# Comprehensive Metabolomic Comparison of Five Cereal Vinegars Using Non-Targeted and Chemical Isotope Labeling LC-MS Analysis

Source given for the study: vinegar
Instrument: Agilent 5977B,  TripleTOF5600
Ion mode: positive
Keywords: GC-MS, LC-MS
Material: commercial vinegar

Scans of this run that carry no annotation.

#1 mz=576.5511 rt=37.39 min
80.9500 4
143.0725 7
174.9981 19
184.8811 15
282.2738 43
282.2847 29
283.2871 14
295.3197 5
576.5455 100

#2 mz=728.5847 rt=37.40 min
71.0882 8
89.0626 36
133.0857 37
141.1705 4
177.1079 38
221.1461 9
265.1566 5
309.1975 22
483.3725 21
579.5436 23
687.4186 33
711.5308 35
711.5747 100
711.6010 26

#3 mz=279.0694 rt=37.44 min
57.0728 3
65.0406 5
77.0407 5
93.0338 5
121.0295 8
128.0635 3
149.0231 100
171.0344 5
173.0496 8
183.0343 3
201.0455 62

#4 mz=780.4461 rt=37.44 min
196.8667 51
254.8237 43
256.8270 73
316.7711 48
372.7437 53
430.6980 56
432.7110 38
722.4816 100

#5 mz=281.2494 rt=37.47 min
65.0422 10
135.0836 44
150.0252 61
151.0223 100
203.0719 54

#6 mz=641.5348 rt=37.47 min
57.0756 4
71.0882 2
174.0145 2
198.2263 3
256.8098 3
289.9333 19
407.8319 15
624.4970 27
624.5203 23
624.5508 14
641.5366 100

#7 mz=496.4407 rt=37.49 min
80.9489 15
145.1002 83
177.1093 23
212.2404 100
478.4050 38

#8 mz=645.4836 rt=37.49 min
174.0124 73
413.2883 100
482.3937 54
482.4287 41

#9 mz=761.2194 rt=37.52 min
208.0323 7
209.0336 5
221.0806 10
266.9959 4
281.0417 28
281.0621 8
282.0493 58
283.0449 49
326.9630 21
343.0145 28
505.0963 21
506.1022 26
761.2165 100

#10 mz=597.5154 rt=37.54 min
133.0856 24
177.1103 20
284.2556 25
311.2711 13
311.2930 100
312.2830 47
312.2990 31
312.3249 60
313.3084 20
313.3344 65
341.3443 53
341.3669 60
580.4587 18
580.5013 66

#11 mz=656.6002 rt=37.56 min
100.0778 7
282.2700 7
283.2738 7
370.7287 8
397.2962 8
399.3636 4
400.3344 4
400.3552 26
509.4417 19
595.5599 10
638.5814 100
656.6069 73

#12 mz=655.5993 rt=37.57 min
100.0771 4
282.2677 2
282.2926 7
283.2668 2
338.3151 8
356.3217 14
399.3417 15
399.3665 24
594.5699 7
610.5729 5
637.5848 100
655.6054 37

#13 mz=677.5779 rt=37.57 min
659.6412 1
677.5710 100

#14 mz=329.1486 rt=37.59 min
80.9707 9
80.9807 6
82.9438 4
98.9850 100
174.9951 28
207.0341 13
284.1725 16

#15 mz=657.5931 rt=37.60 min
100.0778 6
357.3197 23
401.3668 12
639.5968 100
639.6213 31

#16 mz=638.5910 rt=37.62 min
74.0624 2
100.0764 2
254.8313 6
339.3052 11
356.3200 7
638.5831 100

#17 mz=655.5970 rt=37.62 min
100.0747 6
161.1300 3
282.2780 11
283.2596 7
296.2963 2
338.3003 9
356.3110 9
399.3632 49
594.5397 7
637.5807 100
655.6001 34

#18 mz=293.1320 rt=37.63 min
65.0408 18
91.0565 100
149.0204 11
201.0519 15

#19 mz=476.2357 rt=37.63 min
251.0560 7
356.1406 17
356.1693 13
476.2418 100

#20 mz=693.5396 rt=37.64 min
196.8635 3
198.8576 10
263.1411 6
647.4540 9
693.5430 100

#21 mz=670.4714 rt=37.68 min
111.0462 5
385.2869 18
385.3063 18
425.3242 57
519.3882 100
653.4281 35

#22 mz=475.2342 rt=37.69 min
57.0729 2
251.0505 10
307.1118 3
355.1324 19
355.1520 30
457.1073 7
475.2323 100

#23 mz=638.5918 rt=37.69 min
74.0631 1
100.0740 2
282.2763 2
282.2875 3
283.2755 14
284.2661 1
338.3080 5
339.3150 10
356.3186 1
357.3183 1
638.5916 100

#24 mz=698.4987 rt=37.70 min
85.1047 5
119.0831 43
135.0806 9
157.0988 5
239.2168 9
239.2329 32
385.2847 100
425.3122 8
501.3362 9
501.3576 18
501.3827 31
519.3708 45
653.4283 73
653.4500 15

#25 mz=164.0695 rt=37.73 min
93.0513 16
93.0582 31
106.0619 100
107.0701 100
117.0532 52
120.0774 18
149.0369 59
164.0661 83

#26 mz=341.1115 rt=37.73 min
77.0368 20
91.0578 38
152.0623 43
165.0700 41
166.0824 15
181.0604 46
215.0303 25
228.0878 100
229.0430 44
233.0366 26
247.0608 36
265.0520 37

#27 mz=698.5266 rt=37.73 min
119.0871 64
239.2272 36
385.2905 96
385.3185 42
425.3302 16
425.3535 32
501.3290 18
501.3574 70
519.3525 45
519.3762 71
653.4305 100
653.4590 90
681.4352 31
698.5329 83

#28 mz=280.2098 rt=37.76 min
57.0725 7
77.0409 12
93.0332 12
94.0426 12
121.0279 11
122.0297 18
149.0248 75
150.0276 100
153.0661 9
154.0784 10
171.0380 25
174.0503 17
201.0446 45
202.0501 70

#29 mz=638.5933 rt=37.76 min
100.0789 8
282.2854 11
283.2816 9
338.3047 5
339.3135 8
638.5931 100

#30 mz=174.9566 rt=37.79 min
57.9360 61
92.9042 100
98.9613 24
119.0688 17
133.9341 17
139.0239 14
157.0423 10

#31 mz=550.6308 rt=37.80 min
179.0773 2
194.0240 9
195.0145 12
196.0219 4
231.9701 9
254.8179 5
298.3477 5
306.1409 14
307.1399 17
307.1581 2
308.1335 10
418.3156 6
550.6334 100

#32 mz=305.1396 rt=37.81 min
57.0740 24
81.0416 34
91.0540 48
92.0590 48
165.0119 24
165.0196 8
193.0083 100
193.0292 26
212.2388 73
213.2343 50
213.2495 27

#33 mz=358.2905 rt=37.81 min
295.2226 31
341.0856 83
341.1057 100

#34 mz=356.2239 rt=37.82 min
88.0768 59
251.9752 100

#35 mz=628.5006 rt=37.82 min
89.0577 5
134.0577 16
136.0400 26
209.1136 5
248.1690 8
313.1583 9
352.3213 7
404.1223 90
516.2453 100
516.2776 16
611.3613 3
626.3787 13
628.4984 23

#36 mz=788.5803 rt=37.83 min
339.2840 11
340.2882 34
340.3024 17
577.4816 29
577.5287 100

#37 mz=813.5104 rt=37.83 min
256.8260 60
299.1934 8
312.7751 25
531.2266 11
531.2575 43
559.2908 100

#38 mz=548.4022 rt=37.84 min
71.0878 5
165.0185 4
166.0333 3
193.0124 69
194.0161 29
305.1361 79
306.1431 100
324.1501 3
415.0760 2

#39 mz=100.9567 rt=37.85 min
52.0294 7
55.0569 7
56.0540 7
56.0598 5
57.9377 14
58.0323 9
59.0635 100
59.9328 29
60.0492 9
61.9331 12
72.0817 6
75.9238 4
76.9322 19
82.0721 9

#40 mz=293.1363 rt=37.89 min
65.0404 7
91.0558 100
149.0240 20
201.0318 10
201.0458 3
202.0506 16
235.0897 4
275.2296 15

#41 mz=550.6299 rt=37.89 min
174.0117 9
194.0186 1
305.1296 2
306.1363 8
307.1520 9
550.6228 100

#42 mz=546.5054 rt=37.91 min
119.0874 5
133.0835 8
255.2351 100
291.2198 8

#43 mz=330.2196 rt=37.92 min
98.9846 100
165.1154 17
277.2112 67

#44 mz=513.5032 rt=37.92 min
256.2653 4
284.2723 17
513.5007 100

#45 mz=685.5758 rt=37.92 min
73.0489 21
221.0841 7
283.0447 25
325.9761 36
341.0162 100
342.0161 91
356.0695 56
429.0886 31
430.0787 20
430.0934 10
685.5673 39

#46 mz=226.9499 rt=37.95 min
69.0727 20
77.0407 7
80.0468 14
90.9794 23
125.1118 9
181.0785 100
182.0795 11
184.1027 22
209.1003 23

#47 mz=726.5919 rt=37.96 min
119.0824 11
174.0165 4
255.2293 16
397.2906 13
467.3666 29
681.4479 17
726.5969 100

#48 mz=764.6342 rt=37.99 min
102.1273 5
236.1361 6
482.3796 8
500.3779 21
500.3993 19
548.5954 9
550.6004 9
764.6354 100

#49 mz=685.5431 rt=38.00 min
73.0439 9
147.0591 9
221.0820 41
267.0049 21
268.0020 12
340.9818 19
341.0185 100
342.0143 91
356.0675 21
401.9821 35
429.0814 26
429.0962 21
430.0783 68
430.0963 21

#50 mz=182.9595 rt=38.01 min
56.9456 46
80.9746 45
81.0671 5
96.9418 5
98.9883 30
108.9621 6
115.0549 100
140.0484 13
141.0623 13
154.0686 41
155.0740 7
168.0670 50

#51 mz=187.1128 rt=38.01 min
59.9329 64
60.9414 22
70.0674 2
86.9392 5
91.0575 2
100.9578 100
101.9722 5
104.9266 15
116.9524 8
117.9642 19
128.9628 23
159.0659 3

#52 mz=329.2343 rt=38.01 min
80.9740 20
98.9842 100
165.0681 6
174.9905 4

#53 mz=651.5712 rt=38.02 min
174.0125 100

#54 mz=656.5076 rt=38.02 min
95.0846 4
155.1077 2
254.8168 6
383.2290 23
383.2488 35
399.3647 21
400.3654 30
467.3729 100
481.3664 17
638.5768 25
638.6111 20

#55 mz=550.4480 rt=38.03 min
179.0675 57
195.0265 20
221.0841 21
307.1410 100

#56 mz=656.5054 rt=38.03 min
109.0985 15
155.1180 4
383.2294 28
383.2513 100
399.3589 32
467.3570 8
467.3755 23
638.5932 13

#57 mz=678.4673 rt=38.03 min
80.9508 18
309.2854 51
660.5886 100

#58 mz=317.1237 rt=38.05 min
80.9512 16
82.9456 17
140.9041 9
271.1129 36
317.1207 100

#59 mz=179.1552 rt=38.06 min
65.0428 11
68.0503 5
77.0405 23
96.8966 26
109.0130 28
136.0210 100
163.0481 34
164.0426 42

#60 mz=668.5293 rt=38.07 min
80.9553 2
341.0092 4
668.5280 100
